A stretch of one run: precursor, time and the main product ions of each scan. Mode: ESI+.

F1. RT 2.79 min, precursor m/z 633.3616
# m/z (Th)	abundance [%]
70.0363	11.8
86.0695	17.9
101.0459	9.7
126.0325	4.8
131.0956	4.7
136.0542	3.8
182.0636	13.0
183.1315	90.5
184.1347	11.2
211.1284	100.0
212.1314	14.0
225.1083	3.9
228.1564	4.6
242.1363	22.5
247.0944	17.0
292.1184	72.6
293.1034	64.2
294.1062	10.8
306.2074	7.0
310.1296	53.5
311.1328	10.0
324.2188	15.6
325.2213	3.6
339.1942	58.5
340.1957	13.6
341.2459	6.3
357.2050	4.2
423.2185	7.2
424.2873	3.6
452.2823	23.3
453.2840	6.4
470.2928	4.1
503.2484	7.4
520.2742	48.2
521.2772	16.7
633.3609	72.3

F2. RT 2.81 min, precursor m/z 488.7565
# m/z (Th)	abundance [%]
70.0363	7.2
136.0542	20.7
229.1403	100.0
230.1433	8.2
235.1302	14.7
245.1149	5.3

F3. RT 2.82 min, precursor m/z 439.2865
# m/z (Th)	abundance [%]
70.0364	16.4
86.0695	8.4
98.0346	7.3
126.0322	8.8
183.1314	21.1
195.0960	4.5
211.1284	13.2
229.1402	100.0
230.1433	15.1
326.1981	66.4
327.2009	14.1

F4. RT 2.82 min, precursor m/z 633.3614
# m/z (Th)	abundance [%]
70.0362	14.3
86.0695	21.5
101.0459	10.8
126.0326	4.7
129.0801	8.0
131.0957	4.6
136.0543	6.1
155.0621	5.8
171.0576	7.2
182.0635	12.8
183.1315	96.2
184.1351	11.3
189.0699	10.6
211.1284	100.0
212.1312	15.0
242.1362	22.2
243.1379	4.6
245.1152	5.5
247.0947	17.3
292.1184	70.2
293.1031	60.9
294.1061	10.2
306.2076	7.1
310.1294	47.7
311.1336	9.1
324.2188	14.6
339.1942	52.9
340.1952	11.7
341.2466	5.4
423.2174	7.5
452.2814	19.9
453.2851	6.6
503.2472	6.8
520.2736	42.4
521.2762	14.8
633.3606	60.4

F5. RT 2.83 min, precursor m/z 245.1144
# m/z (Th)	abundance [%]
70.0363	12.7
98.0341	5.4
103.0294	8.4
112.0031	3.2
120.0575	51.1
121.0609	3.2
125.0483	4.1
126.0561	3.0
137.0496	3.8
148.0543	3.7
153.0456	13.5
154.0535	100.0
155.0571	5.5
172.0934	20.5
217.1182	6.8
245.1147	7.6

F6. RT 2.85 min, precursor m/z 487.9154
# m/z (Th)	abundance [%]
70.0362	30.1
84.0172	9.2
84.0536	29.9
102.0298	10.7
115.0630	7.4
116.0470	100.0
117.0501	7.1
120.0575	20.1
129.0799	52.7
136.0539	30.9
147.0556	12.2
169.1146	38.4
181.0791	6.2
181.1154	10.6
197.1117	16.8
213.1078	5.9
215.1059	6.4
217.1184	21.6
226.1404	40.9
227.0879	50.2
228.0909	5.9
229.1400	24.5
233.1140	6.5
240.1201	17.8
241.1055	7.0
244.1152	30.0
245.1148	24.7
258.1322	9.2
261.1105	6.9
326.1615	12.0
371.1678	11.9
371.1990	9.7
376.1624	6.6
389.1786	22.8
426.2297	6.6
486.2365	6.6

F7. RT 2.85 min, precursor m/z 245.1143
# m/z (Th)	abundance [%]
70.0365	14.2
86.0708	3.8
98.0345	4.6
103.0287	7.2
120.0573	56.5
131.0265	3.6
137.0499	3.9
148.0540	4.6
153.0449	10.9
154.0536	100.0
155.0572	6.7
172.0933	17.6
197.1121	3.6
217.1202	6.6
245.1143	6.5

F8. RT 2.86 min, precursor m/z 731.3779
# m/z (Th)	abundance [%]
70.0362	9.0
84.0535	13.2
116.0469	33.4
129.0801	27.5
136.0543	6.9
155.0612	5.7
169.1147	16.5
171.0579	8.5
189.0702	6.3
197.1116	13.1
215.1058	8.3
217.1189	9.1
226.1401	22.6
227.0880	57.1
228.0908	7.5
240.1205	19.9
245.1023	26.4
258.1324	7.6
326.1613	20.4
371.1671	11.7
389.1784	34.7
390.1821	7.6
441.2298	15.2
489.2318	11.5
617.3300	7.3
633.3138	16.4
634.3149	7.0
659.8484	6.8
660.3495	5.9
673.8449	25.7
674.3467	23.8
674.8470	11.4
714.3831	14.2
715.3857	6.3
729.3896	6.5
731.3788	100.0

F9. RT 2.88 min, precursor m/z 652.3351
# m/z (Th)	abundance [%]
70.0363	7.9
136.0540	18.9
183.1315	22.7
211.1284	33.7
212.1314	4.8
233.1143	13.2
261.1110	9.5
279.1223	100.0
280.1257	17.7
356.1888	3.5
374.1999	12.4
375.2030	3.3
442.1924	11.6
443.1958	3.4
539.2483	4.3
652.3343	18.0

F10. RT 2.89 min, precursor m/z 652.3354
# m/z (Th)	abundance [%]
70.0362	10.2
136.0540	19.9
183.1314	24.9
184.1346	3.1
211.1284	34.1
212.1311	4.5
233.1141	13.6
261.1109	10.1
279.1224	100.0
280.1259	17.2
356.1887	3.4
374.2000	12.0
375.2033	3.0
442.1925	11.2
443.1954	3.1
539.2483	4.5
652.3345	15.0

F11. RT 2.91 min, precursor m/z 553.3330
# m/z (Th)	abundance [%]
70.0363	5.5
86.0696	3.8
110.0471	3.1
126.0325	3.9
155.0980	4.9
183.0949	4.9
195.0957	4.6
200.1229	27.9
201.1260	3.8
228.1196	7.0
229.1402	89.8
230.1435	13.2
325.1774	3.0
326.1981	100.0
327.2013	22.8

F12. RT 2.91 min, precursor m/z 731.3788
# m/z (Th)	abundance [%]
70.0364	13.8
84.0536	16.6
116.0470	40.3
120.0576	8.7
129.0798	34.0
155.0614	11.7
169.1146	18.4
171.0577	19.0
183.1313	8.6
189.0699	10.5
197.1121	17.1
211.1281	9.4
215.1065	9.5
217.1173	9.6
226.1042	11.0
226.1405	26.7
227.0879	63.6
240.1211	20.7
244.1161	8.5
245.1096	19.9
258.1318	8.6
302.1610	37.1
326.1626	21.4
371.1693	11.5
389.1787	34.2
390.1812	8.6
441.2291	15.9
502.2617	10.9
633.3128	16.6
673.8439	21.9
674.3460	27.0
674.8478	12.3
714.3825	13.4
728.3928	8.5
729.3847	10.8
731.3797	100.0

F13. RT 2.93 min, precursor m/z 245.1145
# m/z (Th)	abundance [%]
70.0362	15.2
98.0343	18.6
103.0292	9.7
112.0027	3.6
120.0575	81.0
121.0608	4.2
131.0269	3.2
137.0492	3.2
153.0459	14.0
154.0536	100.0
155.0565	5.7
172.0930	17.3
217.1174	6.3
245.1138	6.8

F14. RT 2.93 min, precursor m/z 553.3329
# m/z (Th)	abundance [%]
70.0363	7.6
86.0697	4.9
120.0575	3.2
126.0320	4.4
129.0799	3.0
141.0813	3.3
155.0979	5.9
183.0953	4.5
183.1313	3.3
195.0959	5.3
200.1229	28.7
201.1254	3.7
228.1196	7.0
229.1403	95.1
230.1434	13.2
326.1982	100.0
327.2013	22.2

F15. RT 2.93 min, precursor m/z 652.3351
# m/z (Th)	abundance [%]
70.0361	12.0
86.0697	7.2
120.0571	4.3
127.0639	4.3
129.0797	5.7
136.0540	35.3
137.0569	3.5
143.0968	3.8
155.0615	7.0
169.1148	3.4
171.0577	6.6
183.1314	34.7
184.1349	4.7
187.0903	3.1
189.0699	4.6
197.1116	3.1
211.1285	44.9
212.1310	6.6
217.1183	3.4
226.1042	7.2
229.1392	7.0
233.1143	15.9
244.1169	4.7
245.1170	3.4
261.1112	12.9
279.1222	100.0
280.1250	17.1
304.1200	3.4
343.1885	5.2
356.1878	3.6
374.1996	12.1
392.2112	3.5
427.2495	5.0
442.1917	10.5
539.2488	3.5
652.3333	15.9

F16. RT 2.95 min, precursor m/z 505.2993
# m/z (Th)	abundance [%]
70.0363	38.1
84.0537	5.3
86.0695	7.1
91.0279	5.7
119.0258	7.3
120.0576	23.5
127.0641	9.1
129.0800	12.9
130.0642	8.0
136.0541	100.0
137.0573	8.6
147.0232	5.1
147.0922	18.0
155.0616	59.8
183.1316	49.3
211.1285	5.2
217.1183	49.1
218.1212	5.8
226.1405	12.3
229.1401	88.8
230.1432	14.0
233.1142	19.8
240.1570	15.8
244.1521	63.1
245.1148	16.3
245.1552	6.4
249.1462	11.8
252.1213	26.8
261.1107	15.1
304.6814	5.1
337.2149	60.9
338.2179	10.0
365.2108	28.4
366.2137	5.7
399.1964	5.5
484.2885	7.7

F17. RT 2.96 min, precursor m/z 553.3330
# m/z (Th)	abundance [%]
70.0363	11.6
86.0697	7.3
120.0575	3.8
126.0325	5.2
129.0796	5.7
136.0544	4.0
141.0811	3.4
155.0978	4.6
169.1145	6.0
183.0947	5.2
183.1311	16.5
195.0958	5.4
197.1115	5.2
200.1228	28.3
201.1248	3.9
211.1280	21.3
228.1191	8.3
229.1403	89.4
230.1433	13.3
247.0975	33.2
248.1011	3.1
263.1258	5.2
310.2026	4.3
325.1789	3.2
326.1979	100.0
327.2013	23.3
360.1843	3.9

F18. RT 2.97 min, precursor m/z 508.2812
# m/z (Th)	abundance [%]
70.0364	30.0
86.0694	7.1
120.0576	22.5
127.0642	5.3
129.0801	12.5
130.0641	5.2
136.0542	89.9
137.0574	10.1
147.0922	15.1
155.0616	36.1
183.1315	35.2
211.1285	5.5
217.1184	58.3
218.1216	9.1
226.1405	14.1
229.1402	100.0
230.1436	17.7
233.1142	28.8
240.1572	10.1
244.1522	75.3
245.1151	22.1
245.1553	10.4
249.1467	13.7
252.1215	23.2
261.1108	25.3
304.6813	9.3
337.2151	65.6
338.2177	15.1
365.2110	39.5
366.2143	9.5
399.1967	5.6
408.1861	6.5
426.7470	9.3
427.2481	5.8
484.2887	8.7
508.2818	5.6

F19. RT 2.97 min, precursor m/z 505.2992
# m/z (Th)	abundance [%]
70.0362	39.4
86.0694	9.1
91.0279	5.9
119.0260	6.3
120.0576	24.6
127.0643	11.5
129.0799	14.8
130.0643	7.2
136.0541	100.0
137.0571	8.8
147.0236	5.1
147.0922	17.2
155.0617	63.0
183.1316	47.5
184.1347	5.0
211.1283	5.2
217.1183	49.2
218.1214	6.2
226.1403	12.3
229.1401	80.5
230.1435	12.4
233.1142	19.1
240.1566	15.5
244.1521	59.1
245.1149	16.1
245.1551	7.1
249.1468	10.9
252.1211	27.7
261.1111	14.6
304.6816	5.1
337.2149	56.3
338.2176	8.9
365.2105	25.5
366.2135	5.0
399.1968	5.4
484.2878	6.9

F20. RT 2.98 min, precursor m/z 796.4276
# m/z (Th)	abundance [%]
70.0363	3.5
101.0459	5.5
136.0541	7.7
182.0634	4.1
183.1315	36.2
184.1344	4.1
211.1285	26.8
212.1314	3.3
228.1559	3.3
242.1362	8.0
247.0947	5.8
249.1464	13.0
277.1432	12.7
292.1185	38.3
293.1032	35.2
294.1066	5.7
310.1299	47.0
311.1330	8.1
339.1942	55.3
340.1964	11.7
374.2003	8.5
423.2186	5.4
502.2643	5.7
503.2510	5.0
520.2743	100.0
521.2775	31.0
522.2794	5.2
615.3502	3.9
796.4280	6.8

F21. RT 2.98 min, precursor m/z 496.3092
# m/z (Th)	abundance [%]
70.0363	7.2
86.0698	5.4
127.0640	47.4
128.0673	3.1
136.0543	3.3
155.0616	100.0
156.0643	7.6
183.1315	8.3
185.1471	3.7
211.1278	3.6
229.1401	22.1
230.1430	3.5
231.1554	4.5
240.1568	20.1
250.1417	3.8
268.1534	27.6
269.1565	3.3
339.2300	8.0
367.2273	4.5

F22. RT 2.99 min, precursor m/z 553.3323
# m/z (Th)	abundance [%]
70.0364	15.6
86.0696	6.9
98.0346	3.3
110.0470	3.8
120.0579	4.1
126.0321	7.0
129.0798	6.4
136.0544	3.3
141.0818	3.2
155.0611	3.0
155.0978	4.1
167.0990	3.8
169.1149	5.3
171.1307	4.0
183.0952	4.1
183.1314	13.5
195.0958	7.5
197.1111	5.1
200.1230	21.6
201.1078	4.2
211.1282	13.7
228.1192	6.1
229.1401	92.4
230.1431	12.3
247.0976	21.0
263.1265	50.2
325.1779	3.0
326.1982	100.0
327.2013	20.3
360.1837	40.6

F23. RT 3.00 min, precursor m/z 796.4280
# m/z (Th)	abundance [%]
70.0362	4.8
86.0695	4.6
101.0456	7.6
136.0539	10.8
182.0634	5.7
183.1314	45.1
184.1348	5.2
211.1284	32.5
212.1314	4.5
228.1564	4.4
242.1362	11.2
247.0945	8.0
249.1465	16.2
250.1496	3.1
277.1427	15.2
278.1460	3.0
292.1186	47.4
293.1035	43.9
294.1065	6.9
310.1298	52.0
311.1329	9.5
311.1978	3.1
339.1941	60.4
340.1960	12.6
374.2004	9.1
423.2183	5.4
502.2627	6.0
503.2500	5.8
520.2739	100.0
521.2770	31.8
522.2803	5.6
615.3487	3.5
796.4276	6.3

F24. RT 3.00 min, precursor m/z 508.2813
# m/z (Th)	abundance [%]
70.0364	40.4
86.0694	17.5
120.0576	39.6
127.0642	22.3
129.0800	20.1
136.0540	100.0
147.0925	16.7
155.0615	71.3
156.0587	19.0
183.1315	49.7
185.1466	11.5
211.1285	15.4
213.1446	11.2
217.1183	70.8
218.1213	11.0
226.1404	18.3
229.1400	54.2
233.1142	44.9
235.1054	12.3
240.1572	20.1
244.1522	77.1
245.1145	34.2
245.1553	10.5
252.1216	29.9
253.1171	33.7
261.1108	39.1
268.1527	12.8
302.1411	9.9
304.6812	10.1
326.1977	12.9
337.2146	78.8
338.2165	17.6
365.2110	46.7
366.2130	11.6
399.1971	15.4
484.2877	11.4

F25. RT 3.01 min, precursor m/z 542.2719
# m/z (Th)	abundance [%]
70.0363	28.3
84.0536	13.8
86.0695	5.7
120.0575	15.8
127.0644	7.9
129.0799	19.4
136.0539	20.4
155.0614	14.6
166.0671	10.7
169.1147	37.1
181.0793	9.9
183.1312	8.7
195.0959	4.7
197.1116	18.2
200.1226	12.0
206.1016	7.5
209.0761	6.2
211.1279	5.3
215.1236	17.6
217.1183	14.7
226.1401	19.6
233.1145	6.2
240.1204	7.2
245.1147	8.9
261.1106	7.4
263.1266	100.0
264.1292	18.5
311.1473	5.3
326.1619	12.7
341.1734	10.4
389.2135	4.8
405.1743	12.9
510.2507	5.1
519.2571	8.8
519.7590	5.3
521.7744	5.1

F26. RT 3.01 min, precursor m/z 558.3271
# m/z (Th)	abundance [%]
70.0364	10.4
126.0325	5.3
136.0542	6.0
171.1306	8.1
183.1314	6.4
195.0959	5.5
199.1275	4.9
211.1281	3.5
217.1181	4.0
229.1403	4.0
230.1434	3.1
263.1268	100.0
264.1300	18.4
327.2013	3.5
337.2148	3.2
360.1841	88.8
361.1875	24.0

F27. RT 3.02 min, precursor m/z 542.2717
# m/z (Th)	abundance [%]
70.0362	28.0
84.0539	12.4
86.0695	6.7
120.0576	14.2
127.0638	9.0
129.0798	20.2
136.0541	19.3
155.0616	15.1
166.0671	10.5
169.1148	35.5
181.0791	9.1
183.1316	11.0
195.0956	5.4
197.1117	19.8
200.1229	11.4
206.1019	6.5
209.0763	7.2
211.1282	7.9
215.1234	17.9
217.1182	13.7
226.1402	18.4
229.1401	5.6
233.1147	4.8
240.1199	6.5
245.1145	8.3
261.1106	7.2
263.1264	100.0
264.1295	19.5
268.1537	4.7
311.1476	4.6
326.1613	11.8
341.1736	10.9
360.1846	5.9
405.1741	12.6
519.2586	7.9
519.7593	5.1

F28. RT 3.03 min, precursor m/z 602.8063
# m/z (Th)	abundance [%]
70.0364	26.8
86.0692	10.3
104.0281	29.5
116.0470	90.0
120.0577	26.3
129.0797	18.3
136.0541	40.4
159.0929	16.3
169.1148	20.4
181.0793	15.6
183.1312	20.2
187.0903	10.3
197.1122	17.8
201.0897	17.9
211.1282	20.1
217.1184	48.4
226.1403	50.5
227.0881	100.0
228.0916	11.6
229.0865	19.8
244.1521	12.3
245.1139	35.4
326.1612	23.8
326.1968	11.7
365.2106	10.0
376.1620	40.8
377.1662	10.1
389.2124	18.9
431.2159	11.5
441.2289	15.9
489.2662	31.3
490.2684	12.2
536.2839	11.3
545.2725	12.1
585.3384	11.1
602.8051	11.4

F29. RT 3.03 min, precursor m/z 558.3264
# m/z (Th)	abundance [%]
70.0362	11.6
86.0694	3.4
120.0577	3.9
126.0326	5.8
129.0798	3.7
136.0541	12.4
155.0618	5.8
171.1305	8.0
183.1316	13.3
195.0958	5.7
199.1272	4.8
211.1284	7.3
217.1184	6.6
229.1404	7.6
230.1437	5.3
235.1295	3.5
244.1522	5.1
263.1266	100.0
264.1298	19.4
326.1973	4.2
327.2009	6.2
328.2033	3.1
337.2144	6.0
360.1839	83.6
361.1873	23.3
365.2106	3.1

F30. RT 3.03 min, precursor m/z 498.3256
# m/z (Th)	abundance [%]
70.0364	15.5
84.0534	4.2
86.0697	12.0
110.0465	6.9
116.0469	6.4
120.0572	11.5
127.0643	46.6
128.0665	4.1
129.0794	11.4
136.0542	15.6
155.0615	100.0
156.0630	12.3
159.0715	3.0
169.1152	7.2
171.0586	3.4
173.1091	5.4
181.0797	4.2
183.1318	19.1
185.1475	4.7
197.1115	6.5
211.1285	8.6
215.1229	4.5
217.1173	5.8
226.1407	3.5
227.0884	3.3
229.1400	10.6
231.1548	4.6
240.1569	18.4
250.1407	4.6
268.1534	24.6
269.1552	5.0
339.2302	6.7
367.2268	3.6

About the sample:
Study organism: Skin microbe isolates
Acquired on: impact HD
Medium: TSB
Setting: human skin isolate
Material: culture extract of skin isolate
Extract: SPE HLB, 100% MeOH elution
Study: Human Skin Microbiome Isolates
